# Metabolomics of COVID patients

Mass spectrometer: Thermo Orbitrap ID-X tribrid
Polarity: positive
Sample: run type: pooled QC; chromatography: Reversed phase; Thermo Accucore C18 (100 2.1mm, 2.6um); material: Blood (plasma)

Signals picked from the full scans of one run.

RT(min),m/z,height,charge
1.78,337.0642,1.4e6,1
1.78,170.0327,7.6e5,-
1.78,221.0922,2.1e5,-
1.79,139.0501,2.9e5,-
1.80,252.9882,6.4e5,-
1.80,161.0445,1.8e5,-
1.81,138.0429,1.7e6,1
1.81,305.0744,2.0e5,-
1.81,375.0108,1.6e5,-
1.82,132.0990,1.3e6,-
1.82,273.0845,6.4e5,-
1.82,159.0278,2.5e5,-
1.82,280.1627,1.5e5,-
1.82,132.0957,2.0e5,-
1.82,121.0398,1.5e5,-
1.83,119.0353,2.1e5,-
1.83,270.9988,1.6e5,-
1.84,200.1283,3.3e5,-
1.84,132.0927,2.9e5,-
1.84,132.1111,2.2e5,-
1.84,173.5356,1.9e5,-
1.85,166.0725,7.4e5,-
1.86,87.0937,4.7e5,-
1.86,324.1291,2.8e5,-
1.87,174.9915,2.2e5,-
1.87,312.1211,1.5e5,-
1.88,101.0235,2.9e5,-
1.89,477.1041,6.1e5,1
1.89,195.0323,2.2e5,-
1.89,114.0915,1.7e5,-
1.90,235.0853,1.9e5,-
1.90,276.9870,1.5e5,-
1.91,146.0813,5.8e5,-
1.91,154.0839,2.4e5,-
1.91,340.1967,1.8e5,-
1.91,87.0443,1.1e6,-
1.92,205.0644,6.9e5,-
1.92,419.0987,1.9e5,-
1.93,86.0973,6.7e5,-
1.93,188.1282,2.7e5,-
1.94,282.1199,1.7e6,1
1.94,116.0708,1.5e6,-
1.94,293.0905,4.6e5,-
1.94,133.0332,3.9e5,-
1.94,235.0857,2.2e5,-
1.94,168.0180,1.7e5,-
1.94,220.0416,1.5e5,-
1.95,85.0287,3.9e5,-
1.96,79.0215,1.3e6,-
1.96,176.0518,4.0e5,2
1.97,102.0551,1.1e6,-
1.97,231.0840,5.9e5,1
1.97,203.0228,4.1e5,-
1.97,345.0258,3.1e5,-
1.97,233.0602,2.5e5,-
1.97,211.0279,2.1e5,-
1.97,81.0100,2.0e5,-
1.97,228.0755,1.9e5,-
1.97,208.0637,1.8e5,-
1.98,351.0962,1.5e6,1
1.98,124.0282,1.1e6,-
1.98,133.0334,6.6e5,-
1.98,124.9911,5.5e5,-
1.98,369.0689,5.4e5,1
1.98,293.0552,5.3e5,-
1.98,143.0016,4.9e5,-
1.98,265.0218,4.6e5,-
1.98,129.0184,4.4e5,-
1.98,317.0562,3.9e5,-
1.98,115.0229,2.8e5,-
1.98,90.0152,2.5e5,-
1.98,69.0337,2.3e5,-
1.98,118.0500,1.7e5,-
1.98,522.0892,1.5e5,-
1.99,116.0708,1.6e6,1
1.99,293.0883,7.2e5,-
1.99,346.1245,4.7e5,-
1.99,335.0288,3.9e5,-
1.99,265.0596,3.1e5,-
1.99,229.0384,2.6e5,-
1.99,267.0173,2.0e5,-
1.99,293.0790,1.6e5,-
1.99,253.0662,1.6e5,-
1.99,262.0244,1.5e5,-
2.00,127.0367,6.7e5,-
2.00,192.0326,3.3e5,-
2.00,240.9786,3.0e5,-
2.00,369.0248,1.5e5,-
2.01,274.0599,1.6e5,-
2.02,90.0552,5.9e5,-
2.02,208.0639,3.8e5,-
2.02,196.0717,3.5e5,-
2.02,235.1189,2.4e5,-
2.03,119.0857,7.2e5,-
2.04,371.0200,1.0e6,-
2.04,347.0127,4.6e5,-
2.04,154.0475,4.3e5,-
2.04,337.0148,2.2e5,-
2.05,114.0663,7.3e5,-
2.05,302.0198,2.8e5,-
2.05,231.1453,2.7e5,-
2.05,229.1184,1.8e5,-
2.05,161.1285,1.7e5,-
2.06,293.1080,7.3e5,-
2.06,215.1392,6.3e5,-
2.06,123.0441,4.6e5,-
2.06,144.1020,3.7e5,-
2.06,201.1235,1.5e5,-
2.07,102.0552,1.2e6,-
2.07,294.0959,6.1e5,-
2.07,186.1125,3.4e5,-
2.07,143.0340,2.3e5,-
2.08,79.0215,1.5e6,-
2.08,166.0580,1.1e6,-
2.08,96.0446,2.7e5,-
2.08,204.1344,2.5e5,-
2.08,159.1492,1.9e5,-
2.09,116.0708,1.8e6,-
2.09,237.0870,3.6e5,-
2.09,118.1228,3.3e5,-
2.10,182.0757,8.2e5,-
2.10,165.0497,2.6e5,-
2.10,173.5355,1.7e5,-
2.12,176.0377,2.8e5,-
2.12,183.0783,9.9e5,-
2.12,527.0834,6.2e5,-
2.12,137.0598,4.0e5,-
2.12,235.0852,3.0e5,-
2.12,103.0544,2.6e5,-
2.12,118.0653,2.3e5,-
2.12,109.0650,1.8e5,-
2.12,178.0841,1.6e5,-
2.12,77.0388,1.5e5,-
2.13,266.0337,1.9e5,-
2.13,137.0729,1.8e5,-
2.13,363.1550,1.6e5,-
2.14,121.0649,8.5e5,1
2.14,107.0493,7.3e5,-
2.14,262.1286,4.7e5,-
2.14,204.0632,3.1e5,-
2.14,469.0778,2.4e5,-
2.14,96.0527,1.7e5,-
2.15,219.1340,4.2e5,-
2.15,293.1129,2.1e5,-
2.16,100.0759,4.7e5,-
2.17,127.0389,3.3e5,-
2.18,217.0820,7.2e5,-
2.18,104.1072,1.5e5,-
2.18,113.9687,1.5e5,-
2.19,164.0741,1.3e6,-
2.19,293.0884,8.8e5,-
2.19,119.0163,2.4e5,-
2.19,202.1075,1.5e5,-
2.20,177.1022,8.9e5,1
2.20,306.1549,2.2e5,-
2.20,218.4662,1.7e5,-
2.21,111.9717,2.0e5,-
2.21,265.0595,1.7e5,-
2.21,192.9999,1.6e5,-
2.22,207.0177,5.5e5,-
2.22,88.0395,4.0e5,-
2.22,220.1293,3.6e5,-
2.22,176.0518,3.4e5,-
2.22,124.0281,2.3e5,-
2.22,265.0218,2.2e5,-
2.22,261.1445,2.0e5,-
2.22,194.0391,1.6e5,-
2.22,176.1282,1.5e5,-
2.22,231.1341,1.5e5,-
2.23,293.1083,9.1e5,-
2.23,230.1864,3.7e5,-
2.23,288.1192,2.3e5,-
2.23,246.0628,1.6e5,-
2.24,233.1245,1.5e6,1
2.24,160.0605,1.2e6,-
2.24,245.0769,1.0e6,1
2.24,243.0547,5.6e5,-
2.24,293.0551,5.1e5,-
2.24,235.0855,3.8e5,-
2.24,74.0603,3.2e5,-
2.24,133.0334,2.9e5,-
2.24,329.0293,1.9e5,-
2.24,263.1239,1.6e5,-
2.25,267.0589,4.8e5,-
2.25,175.0900,3.1e5,-
2.25,208.9753,2.9e5,-
2.25,173.0921,2.0e5,-
2.26,98.9844,1.7e6,-
2.26,206.9799,6.2e5,-
2.26,233.1134,2.6e5,-
2.26,142.0863,2.5e5,-
2.26,158.0812,1.8e5,-
2.27,344.1340,1.2e6,1
2.27,293.0891,7.9e5,-
2.27,84.0810,2.1e5,-
2.27,326.1236,1.9e5,-
2.28,233.1497,4.3e5,-
2.29,86.0603,1.3e6,1
2.29,203.1391,1.8e5,-
2.30,79.0214,1.1e6,-
